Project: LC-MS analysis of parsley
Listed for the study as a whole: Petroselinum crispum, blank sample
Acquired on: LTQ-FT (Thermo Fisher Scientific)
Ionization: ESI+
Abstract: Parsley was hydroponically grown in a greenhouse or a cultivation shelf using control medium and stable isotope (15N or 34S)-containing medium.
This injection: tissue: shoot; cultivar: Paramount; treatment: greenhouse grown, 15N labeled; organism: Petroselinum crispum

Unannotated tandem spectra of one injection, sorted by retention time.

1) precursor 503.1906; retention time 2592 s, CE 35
<pre>
161.0163 76,
174.9472 62,
292.2124 73,
311.1186 133,
312.1067 374,
323.1587 334,
324.1199 1000,
341.0140 76,
342.0945 199,
486.1413 89
</pre>

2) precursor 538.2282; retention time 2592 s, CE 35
<pre>
193.0085 25,
311.1727 255,
323.1449 236,
329.1422 39,
340.3990 51,
341.1309 323,
358.2023 30,
358.8591 195,
502.2873 233,
502.8934 1000
</pre>

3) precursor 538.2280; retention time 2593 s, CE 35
<pre>
193.0551 28,
279.1985 15,
311.1101 236,
323.1294 195,
329.0170 48,
341.0414 312,
358.1373 16,
358.9428 155,
502.8372 1000,
521.0898 15
</pre>

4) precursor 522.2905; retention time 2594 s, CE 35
<pre>
175.2261 145,
314.9649 96,
388.8972 70,
465.3688 177,
467.3965 86,
468.4866 333,
469.1343 1000,
478.2352 651,
486.7913 125,
504.2708 299
</pre>

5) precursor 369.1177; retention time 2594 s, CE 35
<pre>
187.0405 57,
193.1150 1000,
197.1745 69,
215.0261 282,
233.0064 69,
235.0699 350,
277.0760 84,
327.2906 60,
333.0225 217,
351.0685 344
</pre>

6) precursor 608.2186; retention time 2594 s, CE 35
<pre>
205.1712 112,
271.1098 409,
272.1183 557,
371.2076 95,
406.7240 130,
424.4664 96,
478.0009 123,
496.9611 313,
539.0453 113,
592.2363 1000
</pre>

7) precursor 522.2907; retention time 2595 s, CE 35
<pre>
175.0847 108,
294.9883 55,
426.3971 48,
436.3682 51,
468.2757 330,
469.0936 1000,
478.2746 192,
486.3333 67,
504.3802 101,
505.3041 65
</pre>

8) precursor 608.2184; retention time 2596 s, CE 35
<pre>
249.2440 140,
271.1337 389,
272.0885 662,
309.2828 121,
406.6577 343,
424.9785 230,
434.2543 113,
497.1625 486,
566.1801 205,
592.3411 1000
</pre>

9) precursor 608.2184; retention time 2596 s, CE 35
<pre>
271.1322 1000,
349.3483 38,
392.3073 38,
393.0978 79,
394.1040 45,
433.1199 119,
447.2725 89,
479.0593 38,
591.2349 495,
592.2404 83
</pre>

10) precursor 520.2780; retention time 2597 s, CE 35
<pre>
191.0450 30,
248.9403 40,
381.1020 17,
424.4142 17,
425.1313 38,
439.0085 34,
466.8943 1000,
484.3517 61,
485.0128 30,
503.2319 20
</pre>

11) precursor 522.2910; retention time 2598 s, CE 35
<pre>
193.1584 46,
426.7903 60,
441.0716 33,
466.9842 44,
468.4117 408,
469.1628 1000,
478.1793 34,
486.4508 101,
487.1923 50,
504.3287 44
</pre>

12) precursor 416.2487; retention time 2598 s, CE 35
<pre>
147.0172 34,
190.9482 46,
235.0810 46,
279.0702 38,
297.1876 18,
323.0504 22,
352.3779 23,
353.0477 118,
399.1319 1000
</pre>

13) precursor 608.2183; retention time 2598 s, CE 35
<pre>
271.0558 1000,
290.0417 113,
325.2306 77,
394.2960 58,
411.8502 69,
433.1715 176,
447.2220 158,
471.2730 54,
591.1943 554,
592.2076 160
</pre>

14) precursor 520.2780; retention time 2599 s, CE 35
<pre>
191.0147 16,
235.1994 13,
248.9901 31,
279.0688 13,
292.9877 21,
337.0403 18,
425.0593 45,
439.0830 23,
466.8948 1000,
484.8688 59
</pre>

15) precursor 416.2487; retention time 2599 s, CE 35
<pre>
146.9955 42,
190.9066 41,
235.0684 50,
279.1116 38,
297.2639 20,
323.0470 25,
353.1232 102,
399.1712 1000
</pre>

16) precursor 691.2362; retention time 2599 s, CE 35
<pre>
253.0535 65,
271.0893 1000,
289.1521 231,
379.1192 53,
385.2319 139,
403.1954 172,
421.3170 463,
541.2173 284,
559.1913 341,
673.2946 49
</pre>

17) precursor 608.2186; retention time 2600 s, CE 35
<pre>
206.0682 104,
271.1342 1000,
325.1113 191,
343.1719 203,
393.4526 109,
428.9136 132,
433.2415 156,
447.1361 196,
449.1924 158,
591.2007 417
</pre>

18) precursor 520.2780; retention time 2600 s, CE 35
<pre>
249.0131 25,
294.0690 18,
424.8529 21,
426.0721 56,
440.1461 24,
466.4625 26,
467.4404 463,
468.0671 1000,
477.3044 22,
503.1266 46
</pre>

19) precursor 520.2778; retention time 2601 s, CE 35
<pre>
191.0434 25,
204.9462 17,
249.0149 38,
337.0869 23,
424.9478 58,
439.2505 26,
466.3744 180,
467.0142 1000,
484.0447 18,
484.8354 82
</pre>

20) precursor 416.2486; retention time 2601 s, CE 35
<pre>
146.9365 39,
190.8836 33,
235.0061 60,
278.9143 48,
297.1492 17,
323.1561 25,
352.9597 142,
399.0742 1000
</pre>

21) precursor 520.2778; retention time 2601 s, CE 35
<pre>
249.1387 19,
249.9562 16,
425.1234 16,
426.0279 45,
440.0963 23,
467.2723 192,
467.9771 1000,
477.2755 16,
485.0383 42,
485.9106 88
</pre>

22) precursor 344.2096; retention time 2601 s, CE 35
<pre>
139.1036 119,
208.9618 175,
282.3171 358,
298.2861 118,
300.7499 413,
313.2413 521,
324.0522 114,
326.2603 1000,
327.0973 183,
330.3113 438
</pre>

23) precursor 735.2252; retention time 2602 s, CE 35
<pre>
271.1082 77,
297.1117 72,
315.1221 194,
333.1672 286,
411.1951 88,
429.1622 66,
447.1770 59,
465.1672 218,
602.4599 76,
603.2758 1000
</pre>

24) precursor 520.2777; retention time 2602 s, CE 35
<pre>
250.0408 20,
424.9484 21,
425.9595 36,
440.0646 34,
467.2310 256,
467.9886 1000,
477.2551 17,
485.2008 60,
485.9013 68,
503.2547 31
</pre>

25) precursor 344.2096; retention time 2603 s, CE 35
<pre>
162.0772 105,
286.1457 57,
289.0504 147,
297.3728 77,
314.3308 197,
317.2122 117,
325.3900 153,
326.3365 1000,
330.1197 204,
335.1782 65
</pre>

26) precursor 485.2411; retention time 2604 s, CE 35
<pre>
289.1166 98,
323.1579 590,
333.2069 130,
335.2786 166,
353.2377 90,
441.1896 320,
455.3177 100,
456.4346 86,
467.1717 1000,
468.3318 106
</pre>

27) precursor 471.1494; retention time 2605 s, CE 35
<pre>
235.2093 117,
289.2258 212,
301.2935 115,
308.9487 174,
375.2975 117,
385.2353 123,
425.2082 350,
427.2755 1000,
443.2451 196,
453.2346 826
</pre>

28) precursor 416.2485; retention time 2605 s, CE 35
<pre>
146.9678 30,
191.0521 28,
235.0376 34,
235.9424 32,
279.8867 33,
324.1279 28,
353.0109 41,
353.9306 114,
399.1674 306,
400.1957 1000
</pre>

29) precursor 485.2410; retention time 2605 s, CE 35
<pre>
289.1675 76,
305.1235 123,
323.1654 585,
333.1138 148,
335.1850 246,
353.1863 71,
423.4706 96,
441.2511 364,
467.1398 1000,
468.2652 140
</pre>

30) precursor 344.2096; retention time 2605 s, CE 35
<pre>
285.1446 671,
288.2485 229,
289.0466 476,
298.1517 231,
308.1488 246,
313.9430 1000,
316.0907 495,
317.0641 598,
327.0458 238,
329.1710 430
</pre>

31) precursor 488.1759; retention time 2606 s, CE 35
<pre>
162.9422 282,
270.9569 65,
288.9541 510,
307.0873 1000,
335.1368 18,
383.9799 17,
452.2658 19,
453.0277 16,
469.1594 43,
469.8055 126
</pre>

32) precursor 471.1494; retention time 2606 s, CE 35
<pre>
289.0347 145,
303.2997 100,
309.0896 116,
339.2718 92,
383.2504 84,
399.1962 112,
427.2123 1000,
452.7158 254,
453.3489 636,
462.0811 177
</pre>

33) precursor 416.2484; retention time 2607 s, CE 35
<pre>
147.0412 32,
190.9209 41,
234.8855 56,
235.9887 36,
279.1155 29,
280.0029 30,
353.0413 83,
353.9616 114,
399.1354 651,
400.1735 1000
</pre>

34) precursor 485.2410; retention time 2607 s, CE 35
<pre>
289.0359 115,
291.2808 76,
323.2067 258,
333.1590 146,
335.2405 140,
353.2262 135,
425.2224 98,
441.2081 384,
467.2773 1000,
468.3917 107
</pre>

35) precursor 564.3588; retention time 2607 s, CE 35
<pre>
278.8306 11,
295.1670 11,
339.1198 15,
383.1854 18,
429.2920 17,
454.9510 12,
467.2075 11,
473.1389 195,
511.1022 14,
547.1093 1000
</pre>

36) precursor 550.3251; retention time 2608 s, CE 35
<pre>
191.0260 50,
234.9515 55,
279.0020 32,
323.0071 36,
454.9303 65,
467.3365 11,
468.0900 26,
497.0656 1000
</pre>

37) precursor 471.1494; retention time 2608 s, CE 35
<pre>
289.0833 289,
303.1780 103,
309.3770 119,
385.1818 127,
413.4922 93,
425.0757 122,
427.2000 1000,
439.2274 104,
452.8974 160,
453.5197 252
</pre>

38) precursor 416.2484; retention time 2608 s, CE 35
<pre>
146.9959 37,
190.8554 32,
191.9539 25,
234.9268 47,
236.1410 30,
279.9545 34,
353.2227 76,
354.0167 104,
399.1372 310,
400.1396 1000
</pre>

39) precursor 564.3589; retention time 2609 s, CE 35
<pre>
265.1155 10,
295.2548 15,
339.1273 18,
383.2020 15,
385.2787 10,
429.3013 12,
473.2194 209,
511.1411 12,
529.0397 13,
547.1667 1000
</pre>

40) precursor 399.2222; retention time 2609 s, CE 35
<pre>
147.0647 552,
190.8544 238,
235.1949 229,
279.3112 117,
295.1938 178,
323.2327 142,
353.0471 1000,
371.2637 133,
381.2581 272,
390.4811 170
</pre>

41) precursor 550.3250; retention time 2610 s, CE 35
<pre>
190.9768 53,
234.9604 53,
278.9607 40,
322.9770 37,
455.0428 72,
497.0679 1000
</pre>

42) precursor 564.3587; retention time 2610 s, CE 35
<pre>
251.1007 11,
265.1885 12,
295.2651 16,
339.2421 16,
427.2367 14,
429.1836 15,
473.1663 187,
511.1761 15,
529.2379 12,
547.1723 1000
</pre>

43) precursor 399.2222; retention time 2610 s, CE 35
<pre>
133.1626 100,
147.0370 637,
160.9493 111,
190.8589 460,
235.0225 433,
278.8959 524,
295.2295 145,
297.0663 159,
323.1349 121,
352.9147 1000
</pre>

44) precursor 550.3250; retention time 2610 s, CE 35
<pre>
191.1077 38,
234.9529 40,
279.0297 26,
322.9064 32,
367.0049 12,
455.0261 60,
496.4329 77,
497.0908 1000,
498.1185 110
</pre>

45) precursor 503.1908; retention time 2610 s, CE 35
<pre>
160.8316 90,
174.8831 91,
311.1191 406,
323.1487 1000,
341.1105 297,
371.1328 104,
422.0563 78,
459.3070 124,
485.2969 539,
494.4331 107
</pre>

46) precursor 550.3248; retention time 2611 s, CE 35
<pre>
190.8839 51,
234.9318 58,
279.0256 35,
323.0315 35,
367.0040 11,
455.0627 61,
497.0249 1000
</pre>

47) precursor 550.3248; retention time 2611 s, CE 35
<pre>
191.0182 35,
234.9711 37,
278.9922 24,
322.9197 29,
454.9763 58,
497.0461 1000,
498.0246 29
</pre>

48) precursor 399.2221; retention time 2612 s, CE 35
<pre>
147.0211 317,
190.9298 403,
234.9427 524,
279.1497 118,
296.8777 131,
309.3786 69,
323.0396 77,
352.9760 1000,
355.2785 148,
381.1585 98
</pre>

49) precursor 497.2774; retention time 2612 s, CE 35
<pre>
146.9488 502,
191.0668 451,
235.0155 484,
317.2300 164,
323.0449 116,
335.3303 217,
437.2782 179,
453.2784 474,
455.1678 302,
479.2363 1000
</pre>

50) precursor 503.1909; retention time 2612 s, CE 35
<pre>
161.0177 215,
323.0599 280,
341.1343 162,
355.0893 241,
381.3109 224,
439.1536 184,
440.9212 172,
457.2756 197,
467.4232 167,
485.3022 1000
</pre>

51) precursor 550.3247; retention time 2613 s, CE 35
<pre>
191.0240 30,
234.9865 36,
278.9902 27,
323.0034 25,
455.0491 53,
497.0864 1000,
498.1621 75
</pre>

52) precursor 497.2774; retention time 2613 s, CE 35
<pre>
146.9019 892,
191.0158 781,
235.0161 514,
279.0484 214,
335.1789 151,
367.0883 121,
437.1958 128,
453.3637 158,
455.1101 516,
479.2216 1000
</pre>

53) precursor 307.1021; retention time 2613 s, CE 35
<pre>
162.9441 183,
204.9899 477,
246.9979 174,
261.2237 332,
263.2559 264,
270.8516 438,
277.1518 168,
279.1710 590,
289.0943 1000,
292.0762 360
</pre>

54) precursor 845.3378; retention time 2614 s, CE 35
<pre>
467.2675 45,
629.2780 174,
633.2823 46,
651.1697 428,
655.1499 250,
673.1245 68,
683.2534 327,
687.3190 304,
795.2380 79,
813.2094 1000
</pre>

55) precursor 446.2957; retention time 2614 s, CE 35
<pre>
147.0591 26,
177.0616 13,
234.8281 16,
265.0940 13,
322.8509 13,
341.1357 19,
385.1732 27,
411.0077 17,
429.1407 1000
</pre>

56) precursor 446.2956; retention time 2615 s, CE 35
<pre>
147.0718 23,
234.7929 10,
265.0661 10,
341.2685 21,
385.2963 13,
429.1860 1000
</pre>

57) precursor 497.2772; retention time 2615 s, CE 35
<pre>
146.9700 977,
190.9874 1000,
235.0305 861,
278.9997 385,
316.9987 162,
323.0853 103,
335.2495 125,
453.3234 179,
455.0971 465,
479.2346 660
</pre>

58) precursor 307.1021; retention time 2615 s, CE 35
<pre>
127.0865 194,
144.8535 288,
176.9390 137,
205.0235 184,
233.0924 134,
261.1993 229,
274.9704 120,
279.1936 332,
289.1951 1000,
292.0768 216
</pre>

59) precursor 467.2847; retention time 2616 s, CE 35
<pre>
269.2732 195,
278.8393 142,
287.1160 146,
291.3049 156,
305.1526 1000,
406.8337 100,
423.1347 106,
431.3855 256,
449.3409 792,
458.0795 103
</pre>

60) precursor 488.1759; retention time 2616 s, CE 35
<pre>
162.8616 84,
288.8434 144,
290.0043 257,
306.9348 534,
308.0676 365,
309.2791 97,
327.2880 234,
445.2129 113,
470.1282 68,
471.3549 1000
</pre>

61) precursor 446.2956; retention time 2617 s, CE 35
<pre>
147.0689 22,
177.1205 11,
265.0778 15,
309.0792 11,
341.1142 18,
385.2238 16,
410.9168 11,
429.1847 1000
</pre>

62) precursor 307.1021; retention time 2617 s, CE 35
<pre>
127.0446 335,
177.0749 321,
186.8444 254,
205.0865 291,
247.1671 310,
261.1913 336,
270.9816 356,
279.1428 446,
289.0833 1000,
292.0298 524
</pre>

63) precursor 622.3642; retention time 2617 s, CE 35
<pre>
235.0957 26,
278.9992 18,
309.0653 19,
323.0494 40,
367.0836 26,
411.1246 22,
559.1132 26,
561.3052 21,
587.1368 103,
605.1795 1000
</pre>

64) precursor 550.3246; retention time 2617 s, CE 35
<pre>
191.0417 28,
234.9684 33,
236.0159 25,
278.9745 19,
323.9344 29,
456.0800 52,
457.1635 17,
497.4451 184,
498.1868 1000,
499.1028 218
</pre>

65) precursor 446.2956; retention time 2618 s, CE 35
<pre>
146.9928 25,
177.0479 13,
221.0842 12,
265.0329 11,
342.2685 16,
386.2567 12,
411.9372 11,
429.2141 621,
430.1898 1000
</pre>

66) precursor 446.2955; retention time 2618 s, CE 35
<pre>
146.9499 24,
148.0549 10,
324.0594 10,
342.2269 20,
386.3013 16,
429.3784 257,
430.2276 1000
</pre>

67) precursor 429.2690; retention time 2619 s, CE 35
<pre>
132.9691 1000,
146.9881 908,
177.0843 803,
190.7905 247,
220.8441 422,
265.3099 357,
309.0652 593,
341.1536 769,
385.1624 799,
411.1239 367
</pre>

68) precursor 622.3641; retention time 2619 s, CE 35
<pre>
234.9929 32,
279.0471 31,
309.1454 29,
323.1564 30,
367.0731 33,
411.0806 27,
559.0422 28,
587.1154 122,
604.5443 94,
605.1985 1000
</pre>

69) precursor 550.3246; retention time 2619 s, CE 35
<pre>
191.1206 24,
234.9303 26,
236.2084 29,
237.1384 26,
325.0636 28,
456.2840 26,
457.1728 66,
497.1769 82,
498.2687 380,
499.0860 1000
</pre>

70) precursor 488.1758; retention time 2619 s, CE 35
<pre>
162.8487 244,
288.7266 123,
290.0548 203,
307.0650 470,
308.1242 391,
327.3086 155,
445.1797 161,
453.1465 136,
470.6744 315,
471.5070 1000
</pre>

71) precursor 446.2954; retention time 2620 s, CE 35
<pre>
133.0613 11,
147.0637 23,
148.0516 17,
177.0647 11,
310.1618 13,
342.2013 14,
386.2248 15,
429.6603 443,
430.2802 1000
</pre>

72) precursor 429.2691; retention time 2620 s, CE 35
<pre>
132.9532 728,
147.0049 1000,
177.0806 531,
190.8276 287,
221.0604 466,
265.1332 220,
309.0485 314,
341.2367 624,
385.1868 539,
411.0720 138
</pre>

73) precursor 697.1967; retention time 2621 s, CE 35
<pre>
271.1024 820,
313.2233 31,
367.1562 18,
385.2570 15,
403.1395 172,
415.1637 14,
433.0103 350,
535.2635 15,
565.0207 1000,
679.3238 20
</pre>

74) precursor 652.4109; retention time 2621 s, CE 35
<pre>
221.1917 17,
265.0524 23,
309.0730 28,
353.0684 30,
397.1180 16,
441.0034 17,
547.1990 24,
591.2447 27,
617.3043 14,
635.1570 1000
</pre>

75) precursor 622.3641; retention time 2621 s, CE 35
<pre>
235.0697 27,
265.1069 21,
279.0574 32,
323.0476 35,
367.0726 30,
411.0842 24,
517.2189 24,
559.1364 25,
587.2831 93,
605.1551 1000
</pre>

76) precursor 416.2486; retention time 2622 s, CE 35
<pre>
146.9744 38,
190.9546 43,
234.9331 56,
278.9563 48,
297.1374 19,
323.1658 24,
352.3860 20,
353.0710 127,
399.1346 1000
</pre>

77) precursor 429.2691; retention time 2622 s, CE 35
<pre>
132.9093 741,
147.0052 1000,
177.0250 654,
221.0095 344,
234.8794 240,
264.9811 334,
309.0998 244,
341.1418 546,
385.2179 538,
411.1107 263
</pre>

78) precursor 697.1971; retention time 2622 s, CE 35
<pre>
271.0773 830,
313.1503 26,
355.2244 12,
367.2160 18,
385.1902 12,
403.1870 147,
415.1927 12,
433.0685 360,
535.1570 13,
565.0271 1000
</pre>

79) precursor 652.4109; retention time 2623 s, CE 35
<pre>
221.0309 18,
265.1056 25,
309.1305 26,
353.0507 27,
397.0162 17,
441.2728 17,
485.0983 15,
547.0866 20,
591.2230 35,
635.1516 1000
</pre>

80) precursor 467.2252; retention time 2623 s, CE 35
<pre>
282.7151 160,
287.0502 272,
296.6985 186,
305.1359 980,
317.1826 157,
363.2098 161,
393.3609 416,
448.7707 343,
449.3789 1000,
457.9322 182
</pre>

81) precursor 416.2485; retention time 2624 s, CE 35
<pre>
147.0821 35,
190.9524 40,
235.0480 58,
279.0410 41,
295.1143 11,
297.2224 15,
323.0396 25,
352.9883 132,
399.1078 1000
</pre>

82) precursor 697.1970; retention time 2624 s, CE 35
<pre>
271.1182 817,
313.0834 32,
367.1968 20,
385.1874 12,
403.1876 172,
415.0951 11,
433.0571 346,
547.1313 11,
565.0234 1000,
679.1342 14
</pre>

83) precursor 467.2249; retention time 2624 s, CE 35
<pre>
305.3044 397,
329.0613 109,
353.0102 107,
379.0246 160,
421.1964 148,
423.2473 129,
439.2883 139,
448.2030 207,
449.2821 1000,
458.1897 254
</pre>

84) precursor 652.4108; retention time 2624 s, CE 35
<pre>
265.1073 15,
309.0430 26,
353.1351 27,
397.1041 19,
441.0150 12,
485.1588 13,
529.0535 16,
547.2551 22,
591.2471 27,
635.1877 1000
</pre>

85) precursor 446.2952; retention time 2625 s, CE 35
<pre>
147.0746 15,
343.2846 12,
430.2984 163,
431.1637 1000
</pre>

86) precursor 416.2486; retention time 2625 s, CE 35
<pre>
147.0352 36,
191.0323 26,
234.9527 51,
278.9724 41,
295.1404 10,
297.2209 16,
323.0507 26,
352.3854 23,
353.0707 91,
399.1315 1000
</pre>

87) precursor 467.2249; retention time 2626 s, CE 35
<pre>
292.8781 83,
305.1349 352,
345.2781 110,
371.2933 83,
393.2912 87,
409.1876 113,
423.0979 153,
431.1721 102,
447.9694 139,
449.1662 1000
</pre>

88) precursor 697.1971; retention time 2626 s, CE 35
<pre>
271.0445 948,
272.1289 67,
313.1599 29,
367.2468 18,
403.1064 205,
404.1643 23,
433.0417 293,
434.1213 54,
565.0226 1000,
566.0245 214
</pre>

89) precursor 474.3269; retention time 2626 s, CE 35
<pre>
146.9685 83,
177.0737 48,
190.8496 27,
220.9438 44,
234.9145 20,
265.0819 25,
309.1418 27,
341.2395 52,
385.2322 40,
429.1750 1000
</pre>

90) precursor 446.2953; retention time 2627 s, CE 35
<pre>
146.9928 14,
343.2650 13,
387.2346 13,
413.1852 13,
430.3477 245,
431.1693 1000
</pre>

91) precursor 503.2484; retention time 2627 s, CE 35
<pre>
175.0422 131,
309.3453 338,
311.2237 345,
323.2235 1000,
341.0713 595,
370.9651 157,
441.2809 185,
459.2404 134,
485.2522 810,
494.2788 134
</pre>

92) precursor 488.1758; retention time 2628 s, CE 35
<pre>
144.9383 34,
162.9657 199,
270.9155 46,
289.0046 339,
306.8985 1000,
309.0197 79,
444.3309 46,
452.9330 63,
469.6615 154,
470.7144 752
</pre>

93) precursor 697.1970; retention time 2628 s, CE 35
<pre>
271.0922 936,
272.1610 58,
313.2012 37,
403.1406 222,
404.1860 24,
433.0652 301,
434.1383 39,
565.0706 1000,
566.0163 172,
679.1659 19
</pre>

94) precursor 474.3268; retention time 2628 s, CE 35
<pre>
147.0815 81,
177.0607 67,
190.9743 17,
221.0370 37,
265.0766 33,
278.9770 27,
309.0533 30,
341.1542 56,
385.2968 42,
429.2664 1000
</pre>

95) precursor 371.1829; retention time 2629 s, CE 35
<pre>
132.9958 78,
165.0895 26,
191.0982 97,
193.1700 34,
209.1275 1000,
285.1747 24,
335.1004 40,
339.2732 32,
343.2903 87,
353.1920 165
</pre>

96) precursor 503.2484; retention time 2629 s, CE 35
<pre>
209.1117 116,
287.2231 103,
311.0214 386,
323.1100 1000,
341.1640 384,
370.9551 268,
441.3717 260,
457.1100 130,
459.0982 320,
485.2165 981
</pre>

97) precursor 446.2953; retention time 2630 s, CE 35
<pre>
191.0482 11,
343.0655 24,
387.2618 13,
430.3358 185,
431.2880 1000
</pre>

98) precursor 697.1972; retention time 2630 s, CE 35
<pre>
271.0711 992,
272.1343 86,
313.1355 40,
403.0829 208,
404.0955 35,
433.0333 309,
434.1178 68,
565.0555 1000,
566.1277 228,
679.2551 21
</pre>

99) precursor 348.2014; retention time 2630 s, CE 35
<pre>
133.1427 402,
168.0990 380,
204.1409 542,
246.8857 285,
286.2155 309,
288.0621 263,
329.4005 455,
330.2837 1000,
331.0222 347,
339.1626 406
</pre>

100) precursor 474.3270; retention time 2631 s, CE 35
<pre>
147.1180 95,
177.0887 70,
190.8650 29,
221.1216 28,
265.0468 44,
279.0258 21,
309.0316 36,
341.1570 42,
385.2235 45,
429.1322 1000
</pre>
